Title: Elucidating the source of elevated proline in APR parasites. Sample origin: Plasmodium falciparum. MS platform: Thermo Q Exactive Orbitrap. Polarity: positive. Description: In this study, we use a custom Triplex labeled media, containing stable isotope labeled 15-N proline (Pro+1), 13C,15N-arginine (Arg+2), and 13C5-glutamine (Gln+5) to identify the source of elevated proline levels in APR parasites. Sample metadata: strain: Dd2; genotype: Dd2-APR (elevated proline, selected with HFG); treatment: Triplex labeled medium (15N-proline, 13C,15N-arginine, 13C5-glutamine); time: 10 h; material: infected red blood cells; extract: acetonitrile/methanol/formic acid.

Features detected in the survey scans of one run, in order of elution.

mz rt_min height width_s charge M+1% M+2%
229.144 1.91 3.1e5 5 - - -
317.212 1.91 3.0e5 3 - - -
210.149 1.91 3.0e5 4 - - -
182.082 1.91 2.9e5 5 - - -
365.321 1.91 2.7e5 3 - - -
139.112 1.91 2.6e5 5 - - -
125.096 1.91 2.6e5 6 - - -
109.065 1.91 2.6e5 7 - - -
240.196 1.91 2.6e5 3 - - -
254.103 1.91 2.4e5 7 - - -
137.133 1.91 2.4e5 3 - - -
319.129 1.91 2.3e5 3 - - -
546.401 1.91 2.2e5 2 - - -
251.165 1.91 2.2e5 5 - - -
215.165 1.91 2.2e5 2 - - -
363.156 1.91 2.1e5 3 - - -
233.154 1.91 1.9e5 3 - - -
125.060 1.91 1.8e5 4 - - -
210.186 1.91 1.8e5 5 - - -
275.049 1.91 1.0e6 4 - - -
83.060 1.91 1.0e6 7 - - -
597.489 1.91 9.9e5 4 1 52 -
623.505 1.91 9.9e5 3 1 42 -
337.274 1.91 7.0e5 3 1 27 -
123.081 1.91 6.7e5 5 - - -
245.139 1.91 6.1e5 3 - - -
154.087 1.91 5.9e5 6 - - -
161.133 1.91 4.0e5 4 - - -
183.102 1.91 4.0e5 4 - - -
227.128 1.91 3.4e5 4 - - -
181.159 1.91 3.3e5 3 - - -
149.096 1.91 3.3e5 4 - - -
374.289 1.91 3.1e5 3 - - -
207.160 1.91 2.9e5 8 - - -
104.107 1.91 2.8e5 3 - - -
97.065 1.91 2.4e5 5 - - -
159.117 1.91 2.4e5 4 - - -
361.274 1.91 2.4e5 2 - - -
210.077 1.91 2.3e5 5 - - -
207.138 1.91 2.2e5 6 - - -
121.065 1.91 2.2e5 5 - - -
584.474 1.91 2.0e5 2 - - -
131.086 1.91 2.0e5 5 - - -
181.123 1.91 2.0e5 9 - - -
142.123 1.91 2.0e5 6 - - -
138.055 1.91 2.0e5 5 - - -
111.044 1.91 1.9e5 4 - - -
163.112 1.91 1.9e5 3 - - -
85.065 1.91 1.8e5 2 - - -
212.092 1.91 1.4e6 5 1 15 16
573.489 1.91 1.0e6 4 1 35 -
216.196 1.91 7.8e5 5 - - -
653.552 1.91 7.5e5 3 1 41 -
239.149 1.91 7.4e5 12 - - -
341.306 1.91 6.8e5 4 - - -
77.038 1.91 6.7e5 2 - - -
230.103 1.91 6.0e5 5 - - -
195.123 1.91 5.7e5 17 - - -
258.098 1.91 5.1e5 6 - - -
167.107 1.91 4.9e5 9 - - -
121.101 1.91 4.5e5 4 - - -
244.082 1.91 4.4e5 7 - - -
209.118 1.91 2.6e5 5 - - -
151.076 1.91 2.5e5 4 - - -
99.081 1.91 2.5e5 10 - - -
335.259 1.91 2.3e5 3 - - -
127.076 1.91 2.2e5 3 - - -
200.092 1.91 2.1e5 8 - - -
302.103 1.91 2.1e5 4 - - -
563.505 1.91 2.0e5 2 - - -
327.290 1.91 2.0e5 2 - - -
130.159 1.91 1.9e5 8 - - -
195.102 1.91 1.9e5 9 - - -
235.170 1.91 1.8e5 5 - - -
749.534 1.91 1.8e5 2 - - -
556.443 1.91 1.8e5 2 - - -
207.102 1.91 1.8e5 3 - - -
181.026 1.92 5.9e5 5 - - -
283.176 1.92 4.0e5 9 - - -
170.118 1.92 3.4e5 6 - - -
262.181 1.92 3.3e5 6 - - -
196.061 1.92 3.1e5 7 - - -
180.066 1.92 3.0e5 6 - - -
649.520 1.92 2.9e5 4 - - -
166.050 1.92 2.8e5 2 - - -
115.076 1.92 2.7e5 5 - - -
587.505 1.92 2.3e5 3 - - -
133.086 1.92 2.1e5 6 - - -
249.149 1.92 2.0e5 4 - - -
775.550 1.92 2.0e5 3 - - -
300.202 1.92 1.8e5 10 - - -
429.374 1.92 1.7e5 3 - - -
589.520 1.92 6.4e5 3 1 48 -
591.536 1.92 6.0e5 4 1 40 -
462.351 1.92 5.1e5 2 - - -
119.069 1.92 3.5e5 7 - - -
95.049 1.92 1.8e5 6 - - -
140.071 1.93 3.2e5 7 - - -
228.069 1.93 2.2e5 18 - - -
550.630 1.94 3.8e5 6 1 37 -
299.149 1.94 1.8e5 9 - - -
89.060 1.94 2.4e5 8 - - -
165.076 1.94 2.1e5 6 - - -
212.074 1.95 4.0e5 8 - - -
114.092 1.95 1.9e5 49 - - -
107.070 1.95 2.2e5 15 - - -
230.140 1.96 2.2e5 9 - - -
80.948 1.97 3.6e5 11 - - -
448.052 1.98 3.6e5 8 - - -
499.058 1.98 2.7e5 6 - - -
501.055 1.98 2.5e5 8 - - -
497.061 1.98 2.4e5 8 - - -
393.051 1.98 2.0e5 7 - - -
140.107 1.99 1.1e6 17 - - -
446.055 1.99 5.6e5 8 - - -
336.054 1.99 4.1e5 9 - - -
179.041 1.99 3.2e5 7 - - -
338.051 1.99 8.1e5 9 - - -
340.048 1.99 6.3e5 8 - - -
444.058 1.99 4.7e5 11 - - -
177.044 1.99 2.9e5 8 - - -
342.045 1.99 2.6e5 10 - - -
391.054 1.99 2.2e5 7 - - -
282.098 1.99 1.9e5 15 - - -
285.047 2.00 2.7e5 6 - - -
246.077 2.00 2.4e5 16 - - -
442.061 2.00 2.0e5 7 - - -
186.222 2.01 2.0e5 7 - - -
612.557 2.01 4.3e5 7 1 40 -
638.573 2.01 4.1e5 9 1 41 -
636.557 2.01 2.9e5 7 1 40 -
637.306 2.01 2.9e5 6 1 30 -
634.542 2.01 1.8e5 2 1 41 -
640.589 2.01 1.9e5 7 1 43 -
610.542 2.01 1.9e5 10 1 40 -
123.092 2.08 3.7e5 44 - - -
652.134 2.18 2.5e5 5 - - -
88.076 2.19 2.9e5 50 - - -
685.107 2.20 4.1e5 7 - - -
687.106 2.20 2.0e5 4 - - -
140.996 2.21 1.9e5 14 - - -
141.984 2.21 2.7e5 19 - - -
111.020 2.22 3.9e5 9 - - -
172.957 2.22 2.0e5 1 - - -
112.018 2.23 1.8e5 6 - - -
77.038 2.24 2.4e5 6 - - -
399.251 2.25 4.1e5 20 - - -
333.145 2.25 4.0e5 8 - - -
256.227 2.25 1.9e5 2 - - -
700.095 2.26 3.8e5 8 - - -
391.151 2.26 2.2e5 7 1 28 -
702.091 2.26 1.9e5 6 - - -
193.159 2.26 1.3e6 2 1 12 -
211.170 2.26 1.1e6 2 1 14 -
175.148 2.26 6.8e5 2 1 15 -
314.306 2.26 4.5e5 2 1 22 -
324.290 2.26 3.0e5 2 1 27 -
109.101 2.26 2.5e5 11 - - -
345.145 2.26 2.1e5 5 - - -
214.180 2.27 1.4e6 2 1 15 -
373.286 2.27 2.9e5 2 1 25 -
197.154 2.27 2.8e5 3 - - -
179.143 2.27 2.5e5 3 - - -
98.060 2.27 1.8e5 15 - - -
244.191 2.28 7.6e5 3 1 17 -
207.160 2.28 2.5e5 5 - - -
377.171 2.28 1.9e5 4 - - -
182.986 2.28 4.3e5 6 - - -
224.092 2.28 3.1e5 5 - - -
203.931 2.28 2.3e5 2 - - -
209.154 2.29 1.8e5 3 - - -
653.142 2.29 9.1e5 8 - - -
462.351 2.29 4.7e5 1 - - -
668.130 2.29 4.2e5 5 - - -
212.165 2.29 3.8e5 8 1 15 -
664.138 2.29 1.8e5 10 1 55 -
118.066 2.30 7.6e5 2 - - -
570.172 2.33 2.3e5 10 1 57 -
616.581 2.34 1.8e5 2 - - -
212.092 2.34 4.6e5 14 - - -
77.038 2.35 1.8e5 3 - - -
616.124 2.36 2.3e5 10 - - -
74.352 2.38 4.0e5 7 - - -
72.460 2.38 1.8e5 5 - - -
688.113 2.38 6.6e5 22 - - -
77.038 2.40 1.8e5 2 - - -
98.512 2.41 2.6e5 2 - - -
686.116 2.42 1.1e6 22 - - -
669.150 2.42 5.5e5 7 - - -
689.116 2.42 2.9e5 18 - - -
172.133 2.42 1.9e5 11 - - -
665.122 2.42 1.9e5 12 - - -
630.196 2.42 7.0e5 13 1 41 -
702.111 2.42 4.2e5 15 - - -
704.107 2.42 2.7e5 16 - - -
616.581 2.42 2.1e5 2 - - -
683.198 2.42 2.1e5 9 1 43 -
703.142 2.44 1.2e6 20 - - -
687.121 2.44 4.5e5 19 - - -
77.038 2.44 2.0e5 4 - - -
